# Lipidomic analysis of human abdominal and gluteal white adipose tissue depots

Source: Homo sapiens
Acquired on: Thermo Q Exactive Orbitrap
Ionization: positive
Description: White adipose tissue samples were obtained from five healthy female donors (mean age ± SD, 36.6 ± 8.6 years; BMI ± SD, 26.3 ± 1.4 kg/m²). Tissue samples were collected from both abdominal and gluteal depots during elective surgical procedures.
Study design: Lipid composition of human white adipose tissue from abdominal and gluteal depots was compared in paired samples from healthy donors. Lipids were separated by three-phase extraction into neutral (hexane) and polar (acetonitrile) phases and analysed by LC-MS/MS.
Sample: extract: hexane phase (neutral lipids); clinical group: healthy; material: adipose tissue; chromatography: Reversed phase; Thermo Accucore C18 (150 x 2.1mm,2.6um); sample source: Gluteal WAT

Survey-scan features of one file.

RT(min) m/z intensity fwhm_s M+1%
11.20 538.521 6.1e5 11 40
11.20 560.503 4.8e5 11 -
11.20 551.426 1.5e5 11 -
11.20 550.418 1.3e5 123 -
11.20 734.570 7.7e4 16 -
11.20 504.362 6.8e4 24 -
11.20 400.183 6.8e4 32 -
11.24 655.572 7.9e4 43 -
11.28 613.482 4.6e5 13 -
11.28 653.557 8.9e4 19 -
11.33 624.522 8.8e5 13 38
11.33 629.478 6.0e5 13 41
11.33 645.449 1.8e5 11 -
11.33 575.467 1.5e5 21 -
11.33 536.167 1.2e5 161 -
11.33 270.280 1.1e5 145 -
11.33 549.919 9.6e4 166 -
11.33 253.180 9.2e4 107 -
11.33 396.908 7.7e4 48 -
11.37 651.541 9.7e4 13 -
11.37 317.116 8.4e4 75 -
11.37 281.212 7.0e4 56 -
11.37 513.420 6.2e4 24 -
11.42 710.594 1.8e5 150 39
11.42 736.610 1.5e5 147 59
11.42 454.867 7.3e4 38 -
11.42 546.833 6.7e4 30 -
11.46 686.557 2.1e5 24 -
11.46 741.566 8.6e4 21 -
11.46 682.365 6.5e4 43 -
11.46 457.274 6.3e4 13 -
11.46 528.426 6.0e4 30 -
11.51 658.542 1.3e6 13 48
11.51 663.498 9.0e5 13 44
11.51 550.630 1.0e5 62 -
11.51 337.274 7.0e4 30 -
11.55 596.528 1.7e5 22 -
11.55 601.483 1.6e5 22 -
11.55 780.671 7.3e4 54 -
11.55 504.861 7.3e4 54 -
